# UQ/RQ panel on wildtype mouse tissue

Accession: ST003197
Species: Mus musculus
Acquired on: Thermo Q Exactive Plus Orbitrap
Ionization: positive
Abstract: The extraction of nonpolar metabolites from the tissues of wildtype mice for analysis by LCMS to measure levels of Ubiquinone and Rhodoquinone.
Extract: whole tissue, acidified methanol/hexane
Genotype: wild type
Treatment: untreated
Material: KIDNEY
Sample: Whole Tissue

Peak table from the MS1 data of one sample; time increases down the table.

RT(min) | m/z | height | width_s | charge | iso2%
9.73 | 868.977 | 2.6e4 | 4 | 1 | 101
9.73 | 869.967 | 2.3e4 | 2 | - | -
9.73 | 982.390 | 2.0e4 | 1 | - | -
9.73 | 686.397 | 1.7e4 | 2 | - | -
9.74 | 814.630 | 6.6e4 | 2 | - | -
9.74 | 606.368 | 6.5e4 | 4 | 2 | -
9.74 | 684.892 | 4.5e4 | 4 | 2 | -
9.74 | 706.904 | 3.0e4 | 4 | - | -
9.74 | 806.985 | 2.9e4 | 2 | - | -
9.74 | 864.974 | 2.6e4 | 1 | - | -
9.74 | 843.956 | 2.4e4 | 1 | - | -
9.74 | 960.352 | 4.6e4 | 2 | - | -
9.74 | 897.477 | 3.3e4 | 1 | - | -
9.74 | 858.980 | 2.9e4 | 3 | 1 | 103
9.74 | 958.354 | 2.4e4 | 3 | - | -
9.74 | 811.639 | 2.3e4 | 2 | - | -
9.74 | 984.371 | 1.9e4 | 1 | - | -
9.74 | 632.146 | 1.8e4 | 1 | - | -
9.74 | 912.527 | 3.7e4 | 2 | - | -
9.74 | 835.447 | 3.6e4 | 2 | - | -
9.74 | 684.393 | 3.0e4 | 2 | - | -
9.74 | 729.413 | 2.9e4 | 5 | - | -
9.74 | 865.982 | 2.5e4 | 3 | - | -
9.74 | 854.970 | 2.4e4 | 2 | 1 | -
9.74 | 795.007 | 2.3e4 | 4 | - | -
9.74 | 987.358 | 2.2e4 | 2 | - | -
9.74 | 906.452 | 2.1e4 | 1 | - | -
9.74 | 863.974 | 2.1e4 | 2 | - | -
9.74 | 780.430 | 1.9e4 | 3 | - | -
9.74 | 874.971 | 1.9e4 | 1 | - | -
9.74 | 910.502 | 4.9e4 | 2 | - | -
9.74 | 852.456 | 4.6e4 | 3 | - | -
9.74 | 697.397 | 4.4e4 | 3 | - | -
9.74 | 805.458 | 3.1e4 | 4 | - | -
9.74 | 825.946 | 3.1e4 | 3 | - | -
9.74 | 852.979 | 2.7e4 | 2 | - | -
9.74 | 867.970 | 2.6e4 | 1 | - | -
9.74 | 847.970 | 2.6e4 | 2 | 1 | -
9.74 | 889.459 | 2.5e4 | 1 | - | -
9.74 | 882.963 | 2.3e4 | 1 | - | -
9.74 | 798.009 | 2.2e4 | 1 | - | -
9.74 | 883.979 | 1.9e4 | 1 | - | -
9.74 | 839.632 | 1.9e4 | 2 | - | -
9.74 | 693.895 | 1.7e4 | 3 | - | -
9.75 | 871.466 | 5.1e4 | 4 | - | -
9.75 | 947.514 | 5.1e4 | 3 | 1 | -
9.75 | 820.599 | 4.8e4 | 9 | - | -
9.75 | 874.474 | 4.8e4 | 3 | - | -
9.75 | 816.584 | 4.6e4 | 2 | - | -
9.75 | 843.433 | 3.9e4 | 2 | - | -
9.75 | 900.463 | 3.7e4 | 2 | 1 | -
9.75 | 707.407 | 3.7e4 | 2 | 2 | -
9.75 | 706.407 | 3.7e4 | 4 | - | -
9.75 | 878.484 | 3.3e4 | 2 | - | -
9.75 | 879.480 | 3.2e4 | 4 | - | -
9.75 | 797.993 | 3.0e4 | 1 | - | -
9.75 | 797.461 | 2.8e4 | 3 | - | -
9.75 | 730.409 | 2.6e4 | 4 | 1 | -
9.75 | 793.989 | 2.5e4 | 4 | - | -
9.75 | 862.978 | 2.3e4 | 2 | - | -
9.75 | 708.399 | 2.3e4 | 4 | - | -
9.75 | 835.470 | 2.2e4 | 2 | 2 | -
9.75 | 795.998 | 2.1e4 | 2 | - | -
9.75 | 619.186 | 2.0e4 | 2 | - | -
9.75 | 933.941 | 1.9e4 | 2 | - | -
9.75 | 886.762 | 1.9e4 | 5 | - | -
9.75 | 715.908 | 1.8e4 | 4 | - | -
9.75 | 895.508 | 6.2e4 | 2 | - | -
9.75 | 849.466 | 6.2e4 | 6 | 1 | 68
9.75 | 886.470 | 5.9e4 | 2 | - | -
9.75 | 854.431 | 5.6e4 | 1 | - | -
9.75 | 612.867 | 3.3e4 | 4 | - | -
9.75 | 877.473 | 2.8e4 | 3 | - | -
9.75 | 900.746 | 2.7e4 | 4 | - | -
9.75 | 716.529 | 2.6e4 | 2 | - | -
9.75 | 902.744 | 2.5e4 | 1 | - | -
9.75 | 801.464 | 2.4e4 | 2 | - | -
9.75 | 778.418 | 2.1e4 | 2 | - | -
9.75 | 872.966 | 1.9e4 | 2 | - | -
9.75 | 817.450 | 1.9e4 | 1 | - | -
9.75 | 836.968 | 1.8e4 | 1 | - | -
9.75 | 699.404 | 6.8e4 | 4 | 1 | -
9.75 | 870.457 | 5.7e4 | 5 | - | -
9.75 | 631.501 | 5.4e4 | 5 | - | -
9.75 | 896.491 | 5.1e4 | 2 | - | -
9.75 | 853.463 | 4.9e4 | 1 | - | -
9.75 | 799.551 | 4.4e4 | 6 | - | -
9.75 | 873.462 | 4.4e4 | 3 | - | -
9.75 | 732.553 | 3.8e4 | 6 | - | -
9.75 | 779.427 | 3.3e4 | 4 | - | -
9.75 | 856.968 | 3.1e4 | 2 | - | -
9.75 | 852.964 | 2.5e4 | 2 | - | -
9.75 | 697.496 | 2.3e4 | 3 | - | -
9.75 | 866.973 | 2.2e4 | 1 | - | -
9.75 | 886.969 | 2.0e4 | 1 | - | -
9.75 | 954.781 | 5.0e4 | 7 | - | -
9.75 | 899.471 | 4.7e4 | 8 | - | -
9.75 | 908.493 | 3.9e4 | 3 | - | -
9.75 | 747.505 | 3.9e4 | 8 | - | -
9.75 | 842.456 | 3.6e4 | 4 | - | -
9.75 | 731.582 | 2.3e4 | 10 | - | -
9.75 | 734.537 | 2.3e4 | 2 | - | -
9.75 | 685.894 | 2.2e4 | 3 | - | -
9.75 | 864.987 | 1.8e4 | 2 | - | -
9.76 | 815.531 | 4.3e4 | 1 | - | -
9.76 | 907.474 | 2.9e4 | 2 | - | -
9.76 | 806.013 | 2.6e4 | 2 | - | -
9.76 | 850.979 | 2.2e4 | 1 | - | -
9.76 | 813.998 | 2.2e4 | 2 | - | -
9.76 | 851.972 | 2.1e4 | 3 | - | -
9.76 | 784.993 | 2.1e4 | 1 | 1 | -
9.76 | 689.417 | 2.0e4 | 4 | - | -
9.76 | 801.678 | 1.9e4 | 15 | - | -
9.76 | 940.464 | 5.4e4 | 6 | - | -
9.76 | 872.463 | 4.1e4 | 5 | - | -
9.76 | 851.458 | 3.7e4 | 3 | - | -
9.76 | 784.003 | 3.6e4 | 2 | - | -
9.76 | 905.456 | 2.6e4 | 2 | - | -
9.76 | 833.590 | 2.4e4 | 5 | - | -
9.76 | 805.013 | 2.2e4 | 3 | - | -
9.76 | 804.471 | 2.0e4 | 2 | - | -
9.76 | 981.395 | 2.0e4 | 1 | - | -
9.76 | 788.009 | 1.9e4 | 3 | - | -
9.76 | 796.599 | 5.6e4 | 9 | - | -
9.76 | 839.440 | 3.3e4 | 5 | - | -
9.76 | 762.613 | 3.2e4 | 8 | - | -
9.76 | 684.398 | 3.2e4 | 3 | - | -
9.76 | 796.998 | 2.7e4 | 2 | - | -
9.76 | 800.613 | 2.6e4 | 3 | - | -
9.76 | 882.975 | 2.2e4 | 1 | - | -
9.76 | 807.001 | 2.1e4 | 3 | - | -
9.76 | 839.959 | 2.1e4 | 1 | - | -
9.76 | 719.551 | 1.9e4 | 5 | - | -
9.76 | 692.396 | 1.9e4 | 4 | 1 | -
9.76 | 849.975 | 1.8e4 | 1 | - | -
9.76 | 833.964 | 1.8e4 | 2 | - | -
9.77 | 730.571 | 4.9e4 | 9 | - | -
9.77 | 781.570 | 4.6e4 | 4 | - | -
9.77 | 696.505 | 4.4e4 | 7 | - | -
9.77 | 827.446 | 2.9e4 | 1 | - | -
9.77 | 601.349 | 2.0e4 | 2 | 1 | -
9.77 | 653.549 | 1.9e4 | 1 | - | -
9.77 | 811.510 | 4.5e4 | 2 | - | -
9.77 | 726.517 | 3.3e4 | 7 | - | -
9.77 | 880.466 | 3.2e4 | 1 | - | -
9.77 | 792.989 | 3.0e4 | 2 | - | -
9.77 | 607.863 | 3.0e4 | 1 | - | -
9.77 | 925.519 | 5.5e4 | 8 | - | -
9.77 | 764.234 | 4.8e4 | 9 | 1 | -
9.77 | 764.294 | 4.3e4 | 4 | - | -
9.77 | 897.491 | 3.7e4 | 2 | - | -
9.77 | 914.462 | 2.2e4 | 5 | - | -
9.77 | 909.525 | 6.3e4 | 3 | - | -
9.77 | 816.563 | 5.0e4 | 14 | - | -
9.77 | 781.565 | 5.0e4 | 6 | - | -
9.77 | 764.814 | 4.8e4 | 11 | - | -
9.77 | 916.453 | 4.6e4 | 5 | 1 | -
9.77 | 756.566 | 3.8e4 | 6 | - | -
9.78 | 830.425 | 5.6e4 | 1 | - | -
9.78 | 795.593 | 5.5e4 | 8 | - | -
9.78 | 759.432 | 4.8e4 | 4 | - | -
9.78 | 844.449 | 4.2e4 | 15 | - | -
9.78 | 891.449 | 3.6e4 | 3 | - | -
9.78 | 921.503 | 2.5e4 | 3 | - | -
9.78 | 924.473 | 2.5e4 | 2 | - | -
9.78 | 902.752 | 2.4e4 | 1 | - | -
9.78 | 798.016 | 1.7e4 | 2 | - | -
9.78 | 892.475 | 4.8e4 | 1 | - | -
9.78 | 619.309 | 3.4e4 | 5 | - | -
9.78 | 811.661 | 3.2e4 | 9 | - | -
9.78 | 890.463 | 3.1e4 | 3 | - | -
9.78 | 817.587 | 2.7e4 | 7 | - | -
9.78 | 955.792 | 2.3e4 | 5 | - | -
9.78 | 707.385 | 2.1e4 | 2 | - | -
9.78 | 811.514 | 5.8e4 | 5 | - | -
9.78 | 874.488 | 3.7e4 | 5 | - | -
9.78 | 827.464 | 2.0e4 | 2 | - | -
9.78 | 652.535 | 5.4e4 | 14 | - | -
9.78 | 832.607 | 5.0e4 | 2 | - | -
9.78 | 910.539 | 4.2e4 | 2 | - | -
9.78 | 926.526 | 3.3e4 | 5 | - | -
9.78 | 843.448 | 3.1e4 | 2 | - | -
9.78 | 797.584 | 2.4e4 | 6 | - | -
9.78 | 832.454 | 2.4e4 | 2 | - | -
9.78 | 791.986 | 2.1e4 | 5 | - | -
9.79 | 725.522 | 3.6e4 | 7 | - | -
9.79 | 784.002 | 2.1e4 | 2 | - | -
9.79 | 815.562 | 4.3e4 | 5 | - | -
9.79 | 605.549 | 4.3e4 | 15 | - | -
9.79 | 832.582 | 4.0e4 | 2 | - | -
9.79 | 912.559 | 2.9e4 | 1 | - | -
9.79 | 602.520 | 2.7e4 | 15 | - | -
9.79 | 718.538 | 2.6e4 | 10 | - | -
9.79 | 977.419 | 2.3e4 | 2 | - | -
9.79 | 673.484 | 2.2e4 | 6 | - | -
9.79 | 655.565 | 2.1e4 | 14 | - | -
9.79 | 861.419 | 3.6e4 | 4 | - | -
9.79 | 875.485 | 2.5e4 | 2 | - | -
9.79 | 842.442 | 3.4e4 | 8 | - | -
9.79 | 876.546 | 1.8e4 | 2 | - | -
